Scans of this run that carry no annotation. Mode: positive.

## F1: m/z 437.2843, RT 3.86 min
# Dominant
437.2866
# Minor
435.2717; 435.2357; 157.0988; 334.0775; 315.0945; 231.0980; 329.0958; 419.2669; 93.0672; 292.1635; 419.2921; 178.9979; 233.0781; 184.0699; 267.1141; 307.1765; 186.0764; 330.1966; 209.1135; 421.2726; 112.0832; 137.0942; 183.0957; 249.1408; 251.1330; 260.0995; 420.2848; 434.2379; 417.2530; 211.0965; 287.1505; 298.1006; 223.0810; 309.1494; 249.1181

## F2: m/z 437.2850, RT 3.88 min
# Dominant
437.2859
# Intermediate
435.2617
# Minor
435.1863; 377.2372; 195.0945; 417.2233; 280.1531; 419.2907; 279.1630; 143.1091; 270.0884; 86.0926; 137.0904; 161.0982; 402.2571; 243.1349; 377.1934; 225.1449; 313.0956; 293.2137; 112.0503; 400.2327; 205.0828; 275.1501; 222.1567; 363.2371; 153.0885; 249.0395; 236.0638; 362.2737; 151.0353; 194.0840; 319.2214; 363.1426; 197.0832; 281.1429

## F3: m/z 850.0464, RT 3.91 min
# Dominant
807.9968
# Intermediate
850.0438; 809.0161; 675.9831
# Minor
359.9427; 123.0775; 432.9275; 315.1866; 319.9362; 256.0730; 236.9528; 451.9377; 810.0343; 431.9478; 493.1870; 563.9579; 235.9830; 583.9648; 107.0471; 175.1499; 175.9839; 181.0476; 257.0842; 351.1612; 435.1616; 117.0680; 460.9887; 221.1199; 262.9910; 359.2547; 433.9247; 449.9676; 208.0683; 320.9152; 401.7103; 299.9370

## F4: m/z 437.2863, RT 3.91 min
# Dominant
437.2846; 435.2744
# Intermediate
435.2366; 421.2557
# Minor
134.1040; 179.1457; 205.1617; 403.2203; 434.2440; 419.2780; 233.1462; 253.1620; 177.0438; 410.2560; 418.1826; 307.1779; 193.0829; 266.1891; 399.3145; 431.1196; 217.1397; 229.1262; 275.1436; 379.1147; 385.2283; 399.1917; 367.2588; 232.1376; 418.2486; 201.1232; 314.0159; 357.1808; 181.0500; 417.2542; 183.0984; 435.1946

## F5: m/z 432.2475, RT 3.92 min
# Dominant
170.1138; 245.1422; 227.1247; 244.1538; 414.2407
# Intermediate
415.2462; 405.0890; 231.0680; 286.1132; 234.1431; 189.1162; 93.0711; 273.0674; 430.2353; 196.1003; 189.1328; 253.1789; 171.1120; 181.0507; 267.1654; 290.1000; 205.1025; 107.0859; 316.1537; 240.2193; 412.2060; 167.0726; 332.1086; 133.1055; 197.0497; 305.1072; 228.1317; 264.1196; 304.2266; 299.1931; 141.0971

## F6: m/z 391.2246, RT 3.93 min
# Dominant
373.2210; 389.1927; 177.0601; 201.1173; 123.0771; 271.0952; 331.1754
# Intermediate
185.0794; 246.1402; 99.0432; 341.1504; 251.1018; 157.0974; 105.0708; 213.1078; 338.2204; 171.0959; 355.2134; 227.1277; 204.0731; 211.1305; 389.2183; 178.0653; 263.1389; 137.0602; 277.1954; 93.0660; 355.2487; 167.1084; 281.0716; 121.0965; 149.0231; 317.2062; 252.2294; 309.1573; 235.0996

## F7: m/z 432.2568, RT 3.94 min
# Dominant
432.2532; 207.0749; 414.2530; 375.2148; 100.0556; 360.1814; 250.0870; 299.2057; 395.2562; 142.1205; 170.1180; 275.2020; 415.2567; 295.1836; 315.1552; 101.0579; 225.0688
# Intermediate
246.1425; 216.1745; 417.2455; 164.1079; 180.0822; 217.1246; 219.1646; 205.0867; 181.0482; 189.1191; 292.2012; 299.1448; 359.2494; 333.0088; 303.1115; 253.1442; 311.2145; 192.1014; 377.2398

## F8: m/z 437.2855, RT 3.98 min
# Dominant
437.2873
# Intermediate
435.2738
# Minor
435.2302; 95.0868; 321.1657; 236.1475; 263.1292; 184.0683; 213.1650; 249.1418; 392.2397; 101.0595; 137.0933; 165.0899; 221.1623; 210.0760; 218.1949; 166.0579; 201.0984; 210.1080; 247.0894; 341.1602; 421.1749; 314.0970; 251.1584; 114.0554; 267.1642; 109.0624; 153.0908; 165.1240; 233.1851; 381.2521; 422.2992; 390.1658; 161.0538; 293.1742

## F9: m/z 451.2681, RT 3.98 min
# Dominant
451.2642
# Intermediate
449.2509
# Minor
217.1420; 336.1863; 434.2527; 413.2621; 243.0748; 335.1836; 393.2186; 277.1357; 351.2091; 433.2549; 408.2510; 215.1215; 251.1294; 432.2585; 165.1309; 227.1290; 289.1664; 431.2365; 307.1887; 258.2037; 195.1344; 311.2256; 174.1084; 313.1072; 133.0277; 243.1670; 239.0682; 183.1347; 391.2087; 119.0453; 165.0887; 219.0973; 356.1122; 151.0733

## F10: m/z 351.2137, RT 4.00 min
# Dominant
349.1990; 351.2103
# Intermediate
207.0966; 190.0959; 333.2024; 161.1375; 273.1704; 160.9620; 161.0957; 333.1633; 243.2795; 334.2134; 335.2345
# Minor
191.0986; 249.1814; 304.1908; 169.0823; 233.1207; 239.1363; 107.0827; 197.1329; 221.1530; 278.2135; 307.1909; 318.2184; 335.1451; 99.0675; 233.0688; 331.1966; 173.0932; 249.0145; 313.1734; 217.1427; 181.1028; 291.1328; 101.0609

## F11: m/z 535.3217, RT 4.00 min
# Dominant
535.3256
# Intermediate
533.2936; 181.0809; 195.0632; 109.0978; 517.3402; 289.0988; 134.1111; 319.1726; 397.1861
# Minor
211.0903; 361.1953; 393.2179; 237.1523; 267.1546; 190.1043; 230.1204; 351.2151; 371.1797; 122.0222; 432.4177; 97.0655; 235.1306; 353.0973; 377.2109; 517.2963; 207.0996; 251.1309; 324.1465; 325.1059; 421.2361; 489.2531; 501.3044; 335.1772; 189.0938; 298.1508

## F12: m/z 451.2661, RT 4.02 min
# Dominant
451.2632
# Intermediate
449.2479
# Minor
393.2201; 335.1801; 207.1027; 433.2573; 349.1924; 394.2369; 392.2204; 317.1400; 435.2699; 373.1752; 415.2379; 191.1203; 336.1825; 177.0865; 233.0813; 377.1915; 145.1002; 93.0274; 337.1955; 209.1132; 279.1520; 237.1114; 309.1696; 311.2116; 331.1905; 210.1579; 355.2150; 205.1544; 249.1384; 292.1623; 405.1787; 262.1066; 307.1812; 265.1275

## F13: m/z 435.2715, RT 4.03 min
# Dominant
435.2692
# Minor
433.2583; 433.2181; 181.0818; 263.1267; 167.0764; 384.2604; 380.2318; 194.0872; 185.0844; 355.1794; 417.2704; 401.2263; 188.0943; 292.1574; 418.2674; 161.0960; 315.1618; 416.2012; 108.0963; 131.0860; 400.2408; 269.1778; 335.1899; 420.2091; 243.1152; 209.0838; 206.0871; 308.1999; 193.1203; 227.1248; 329.1410; 166.0834; 230.0672; 249.1102; 417.2263

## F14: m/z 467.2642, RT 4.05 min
# Dominant
467.2649
# Intermediate
251.1244; 465.2560; 449.2576
# Minor
465.2888; 233.1132; 293.1349; 380.2030; 265.1370; 177.0896; 130.1190; 205.0813; 252.1360; 121.0376; 179.0654; 173.1376; 392.3020; 450.2959; 83.0455; 266.1441; 309.1638; 359.1808; 252.0741; 211.1396; 311.1724; 339.1664; 159.1209; 233.0732; 367.2051; 164.1020; 205.0597; 281.1200; 349.2286; 264.2009; 351.2025; 451.2833

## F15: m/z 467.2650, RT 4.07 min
# Dominant
467.2690
# Intermediate
251.1263; 449.2677; 465.2480; 465.2818; 293.1355
# Minor
450.2552; 323.1333; 464.2297; 291.1512; 246.1452; 245.1517; 265.1326; 137.0601; 464.2713; 275.2029; 180.0965; 269.1899; 432.2585; 412.2448; 178.1015; 249.0949; 213.1607; 293.2102; 329.1903; 249.1440; 226.1535; 409.2142; 90.0524; 325.1700; 175.1013; 128.1163; 211.2117; 275.1568; 209.0859; 335.1437

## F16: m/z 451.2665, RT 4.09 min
# Dominant
451.2635
# Intermediate
309.1688; 449.2471
# Minor
335.1805; 251.1203; 291.1585; 433.2470; 393.2170; 209.0848; 249.1501; 431.2683; 233.1115; 319.1664; 265.1047; 310.1680; 336.1812; 433.1669; 391.2108; 237.1966; 265.1399; 250.1459; 436.1917; 414.2284; 332.1750; 375.2119; 233.1375; 205.1508; 291.0836; 377.1847; 347.2346; 177.1043; 292.1545; 358.1466; 179.1431; 227.0984; 351.2078

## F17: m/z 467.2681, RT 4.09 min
# Dominant
467.2657
# Intermediate
465.2685
# Minor
251.1226; 291.1543; 139.0512; 121.0415; 450.2578; 233.1133; 449.2597; 465.2044; 95.0493; 227.1300; 175.1156; 235.1617; 315.1538; 215.1480; 252.1232; 185.0830; 126.0610; 204.0872; 261.1042; 419.2431; 446.2547; 233.1922; 399.1934; 211.1228; 188.0681; 298.1463; 293.1370; 451.1792; 391.2104; 165.0572; 313.1906; 121.0645; 191.1465; 232.0309

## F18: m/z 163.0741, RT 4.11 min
# Dominant
163.0732
# Minor
105.0294; 131.0506; 79.0528; 147.0428; 106.0342

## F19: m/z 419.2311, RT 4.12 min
# Dominant
245.1393; 401.2142; 191.0698
# Intermediate
167.0686; 227.1311; 213.1122; 402.2202; 384.2108; 167.1073; 261.1230; 231.1186; 163.1124; 262.1074; 259.1998; 323.1454; 417.2283; 165.0918; 237.0990; 176.1006; 337.1004; 171.1051; 214.1132
# Minor
183.0991; 329.2000; 182.0472; 252.0439; 221.0847; 229.1344; 313.1880; 195.1009; 393.0883; 300.0890; 193.0776; 192.0716; 261.1665; 301.1154

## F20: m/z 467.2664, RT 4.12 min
# Dominant
467.2699
# Intermediate
465.2917
# Minor
251.1244; 465.2448; 450.2646; 405.2222; 449.2726; 183.1391; 193.1583; 279.1512; 464.2216; 139.0510; 149.0597; 275.1218; 267.1092; 295.1855; 176.1146; 299.1674; 245.1676; 293.2118; 332.2409; 420.2814; 151.0672; 223.1358; 126.1037; 308.1564; 326.2108; 285.1842; 311.2207; 424.2899; 447.2436; 95.0803; 179.0731; 237.1524; 215.0991; 431.2537

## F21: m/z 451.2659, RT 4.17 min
# Dominant
451.2666
# Intermediate
449.2460; 335.1841
# Minor
309.1640; 433.2573; 251.1234; 94.0438; 431.2549; 395.2294; 115.0780; 207.0976; 233.1124; 232.1382; 278.1100; 209.1134; 233.1532; 267.1501; 434.2593; 177.1674; 221.0715; 251.1604; 339.0893; 394.2832; 201.1307; 208.0954; 434.1893; 125.1010; 232.9681; 310.1750; 167.0590; 336.1870; 275.1230; 331.2253; 252.1213; 189.1342; 217.1405

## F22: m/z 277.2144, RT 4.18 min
# Dominant
233.1314; 191.0851; 107.0828
# Intermediate
105.0712; 178.0758; 117.0686; 157.0851; 165.1239; 147.1194; 151.1514; 121.0999; 204.0930; 181.1250; 164.1499; 179.0844; 192.0923; 149.0254; 228.0284; 205.1182; 232.1267; 259.2013; 234.1297; 172.0756; 207.1108; 218.1014; 261.1714; 202.0753
# Minor
131.0857; 205.0951

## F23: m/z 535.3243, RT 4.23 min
# Dominant
535.3185; 533.3050
# Minor
515.3054; 93.0720; 155.1086; 253.1543; 248.0465; 229.1259; 269.0409; 135.0739; 333.1364; 379.1985; 197.0797; 274.1302; 205.0604; 309.1764; 251.1132; 305.1786; 377.1884; 143.0656; 191.1437; 153.0542; 203.0705; 251.1931; 233.1094; 375.2125; 163.0714; 279.1808; 475.2751; 493.2591; 159.1245; 181.0496; 213.1122; 231.0979; 297.1854; 301.2149

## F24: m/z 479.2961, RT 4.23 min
# Dominant
477.2878; 479.2891
# Intermediate
261.1064; 123.0403; 463.2723; 139.0556; 328.1509; 279.1023; 180.0860; 196.0764; 192.1048; 411.2445; 295.1538; 339.1235; 213.1118; 443.2477; 233.0865; 418.1667; 285.1807; 161.1301; 413.0897; 461.2949; 85.0633; 167.0706; 217.1614; 351.1265; 221.1131; 365.1688; 313.2055; 121.0384; 189.1246; 205.1538; 298.1143; 350.0693; 263.0881; 299.0628

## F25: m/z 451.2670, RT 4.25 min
# Dominant
451.2622
# Intermediate
449.2398; 449.2963; 433.2466
# Minor
309.1578; 135.1191; 191.1001; 245.1331; 259.2039; 363.2117; 333.1635; 431.1431; 143.1054; 149.0958; 122.0457; 295.2284; 307.1551; 435.2654; 243.0979; 333.2082; 336.1978; 184.0711; 249.1461; 391.2088; 183.0975; 107.0846; 155.1023; 251.1304; 258.1420; 176.0773; 191.1345; 217.1178; 423.1806; 251.1613; 251.1989; 335.1508

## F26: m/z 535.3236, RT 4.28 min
# Dominant
535.3282
# Intermediate
533.3082
# Minor
533.2684; 335.1925; 419.2452; 532.2952; 209.0811; 107.0857; 321.1607; 477.2390; 243.0978; 489.2761; 420.2406; 205.0984; 234.0884; 267.1603; 421.2092; 177.0961; 307.0965; 327.2198; 167.1034; 397.0948; 288.1425; 140.0571; 532.2646; 475.2516; 497.3263; 257.1122; 331.1916; 250.1620; 273.1410; 348.1244; 339.1189; 471.2783; 245.1230; 375.1864

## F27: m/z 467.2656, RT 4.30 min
# Dominant
467.2589; 251.1605; 99.0435; 465.2742; 449.2556; 465.2325
# Intermediate
251.1248; 165.0911; 253.0921; 225.1117; 249.1435; 289.1487; 181.0043; 447.2486; 163.0799; 349.1070; 137.0565; 239.1270; 200.1993; 339.2534; 351.1970; 171.1290; 259.0912; 419.2374; 189.1051; 333.1597; 367.2157; 183.1236; 199.0940; 211.1276; 351.1746; 385.2231; 177.0838; 207.0955; 209.1474; 271.1005

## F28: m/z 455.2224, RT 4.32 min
# Dominant
455.2178; 239.1233
# Intermediate
240.1294; 453.2400; 453.2792
# Minor
419.2432; 452.2652; 197.0762; 131.0531; 189.0885; 435.2781; 419.2951; 137.0948; 233.0202; 181.1222; 211.1126; 193.1484; 327.1207; 399.2217; 242.2830; 266.1432; 300.0993; 391.2492; 155.0676; 324.2085; 422.2742; 175.1176; 241.1105; 139.1085; 174.0262; 209.1555; 337.0924; 208.1124; 281.0735; 249.1392; 195.1242

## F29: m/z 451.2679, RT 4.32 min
# Dominant
451.2696; 449.2585
# Intermediate
415.2396; 449.2156
# Minor
227.1284; 183.0982; 307.1541; 233.1048; 309.1607; 179.1206; 225.1140; 247.2111; 251.0760; 107.0881; 355.1169; 432.2474; 195.0959; 291.1497; 277.1709; 245.1412; 281.1428; 329.2151; 357.1786; 157.0891; 162.0615; 349.1957; 417.2753; 375.1770; 239.1047; 131.0829; 181.1211; 189.0854; 275.1898; 261.0192; 171.1027; 259.1771

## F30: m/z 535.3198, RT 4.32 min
# Dominant
535.3201
# Intermediate
533.3038; 517.3172
# Minor
309.1838; 231.1331; 321.2010; 203.0686; 107.0837; 419.2324; 321.1711; 299.1592; 275.1254; 515.2729; 519.3292; 191.1446; 478.2784; 266.1443; 331.1602; 165.0860; 532.3509; 409.2144; 211.0832; 225.1617; 244.0460; 249.1465; 259.1115; 307.1775; 417.2595; 251.1521; 139.0755; 246.0879; 305.0930; 517.2763; 193.1233; 233.0631; 291.1505

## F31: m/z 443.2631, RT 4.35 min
# Dominant
409.2557; 425.1745; 221.1379; 107.0818; 218.1120; 337.1094; 178.9914; 188.1228; 441.2462; 161.0937; 201.0721; 209.1144; 209.1495; 352.1259; 99.0439; 255.1645; 353.1387; 239.1741; 291.0553; 297.1853; 165.0884; 253.1609; 144.1067; 175.0727; 347.1785; 191.1061; 215.1813; 234.0723; 161.1345; 300.2051; 170.0666; 391.2593; 181.0513; 202.0661
# Intermediate
161.0553; 423.1347

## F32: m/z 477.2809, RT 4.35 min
# Dominant
477.2775; 475.2695
# Intermediate
181.1223; 277.2211; 251.1227; 305.1714
# Minor
182.1036; 251.0858; 167.1038; 422.1345; 345.2284; 197.1090; 243.1259; 193.0834; 441.3214; 462.2946; 475.2167; 381.1735; 151.0409; 143.1032; 255.1021; 257.1892; 443.2677; 225.1473; 297.1279; 444.2826; 475.1835; 439.2131; 244.1264; 275.1020; 458.2520; 131.0908; 223.1371; 213.1622; 327.1484; 303.1108

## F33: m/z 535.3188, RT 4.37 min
# Dominant
535.3251; 533.3065
# Intermediate
309.1614; 459.2723
# Minor
461.2859; 333.1530; 420.2430; 475.2662; 482.2885; 143.1095; 311.1834; 261.1115; 318.1299; 351.2086; 232.1214; 224.1328; 345.1707; 533.2592; 271.1181; 155.1052; 477.2882; 163.0741; 191.0660; 234.0824; 403.2484; 165.0496; 337.2101; 283.1500; 336.2171; 177.0594; 185.0754; 181.1218; 221.1163; 516.3228; 189.0823; 240.0736

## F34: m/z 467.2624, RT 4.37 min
# Dominant
467.2678; 465.2422
# Intermediate
99.0430; 183.0977; 225.1081
# Minor
177.0556; 291.2005; 432.2725; 162.0266; 181.0855; 377.2387; 169.0015; 325.1017; 166.0897; 179.0944; 349.1527; 447.2939; 121.0413; 158.0734; 189.0934; 357.2545; 362.1571; 395.2105; 123.0442; 205.1202; 323.1847; 333.2043; 407.2104; 449.2968; 209.1127; 253.1040; 162.1355; 422.2448; 236.1498; 296.1498; 221.0805

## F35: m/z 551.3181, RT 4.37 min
# Dominant
551.3149; 549.3026
# Intermediate
184.0753; 253.1446; 273.1499; 375.2125
# Minor
133.9702; 225.1063; 333.1586; 245.1302; 535.3348; 169.0968; 533.3158; 273.1881; 123.0434; 265.0005; 331.1943; 438.2671; 351.1710; 179.1098; 149.0966; 161.1286; 309.1896; 417.2430; 306.1266; 435.2386; 167.0703; 125.0956; 288.1200; 227.1320; 353.1605; 409.2195; 324.1004; 335.1689; 381.2110; 305.2065

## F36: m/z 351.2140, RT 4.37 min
# Dominant
351.2116
# Intermediate
349.1960; 349.1626; 333.2090
# Minor
148.0825; 207.1019; 110.0727; 195.1432; 257.1479; 154.0926; 85.0839; 214.1433; 219.1396; 275.1656; 269.1726; 205.0838; 265.1706; 154.1196; 249.1449; 136.0819; 305.2131; 99.0426; 137.0587; 349.2454; 124.0475; 191.1771; 307.1942; 331.1949; 177.1348; 234.0762; 228.1705; 331.1489; 268.1594; 333.7220; 348.3230

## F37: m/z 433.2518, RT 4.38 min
# Dominant
203.1091; 431.2318; 365.2036; 167.0681; 415.2319; 241.1047; 190.0909; 213.1442; 267.1638; 353.2544; 352.1930; 415.1114; 288.2023; 399.2336; 355.1378; 106.0368; 278.1839; 309.1666; 324.0942; 185.1129; 117.0626; 209.1131; 147.0850; 189.1329; 260.1474; 263.1587; 319.1893; 395.2796; 389.2091
# Intermediate
191.0968; 203.0692; 280.0984; 367.1426; 251.1257; 431.2726; 414.2783

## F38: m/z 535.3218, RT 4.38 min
# Dominant
535.3218
# Intermediate
533.3059
# Minor
209.1174; 121.1012; 515.2578; 95.0481; 135.1183; 244.1459; 166.0528; 365.9786; 131.0494; 475.2629; 97.0640; 112.0885; 129.0662; 419.2431; 185.1261; 435.2264; 189.1080; 379.1724; 184.0727; 193.1166; 264.1527; 347.1928; 377.1739; 317.2084; 127.0714; 223.1107; 293.1652; 362.2088; 225.1097; 329.1036; 279.1503; 225.1467; 460.2632; 400.2025

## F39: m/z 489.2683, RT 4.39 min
# Dominant
471.2546; 301.1630; 245.1361; 195.1083; 209.1176; 220.1397
# Intermediate
97.1016; 283.1609; 133.1037; 137.0609; 191.1051; 227.1285; 292.1508; 171.0999; 197.0932; 237.1549; 167.1070; 277.1078; 375.1776; 233.0816; 191.0703; 299.1444; 163.1125; 166.0819; 231.1797; 153.0857; 151.0712; 189.1312; 277.1414; 259.1246; 279.1252; 265.1375; 285.0533; 368.1935; 291.1506; 453.2418

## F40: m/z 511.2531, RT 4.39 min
# Dominant
511.2565; 509.2958; 509.2692
# Intermediate
267.1622; 509.3257; 141.0910; 191.1400; 293.1700; 168.1128; 461.2946; 155.1094; 261.1819; 311.1849; 349.1614; 105.0711; 99.0851; 309.1669; 151.1210; 173.1341; 467.2623; 239.1700; 372.2531; 331.1588; 479.2661; 508.3583; 259.1100; 311.2277; 197.0819; 349.1264; 267.1229; 508.2516; 508.2984
# Minor
227.1579; 421.1844; 208.1328; 212.1400

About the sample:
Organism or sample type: Homo sapiens
Acquired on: maXis
Preparation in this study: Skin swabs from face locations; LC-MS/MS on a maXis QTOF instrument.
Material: facial skin swab
Time: day 1, 0 hours after first use
Treatment: Colgate facial cleanser
Study: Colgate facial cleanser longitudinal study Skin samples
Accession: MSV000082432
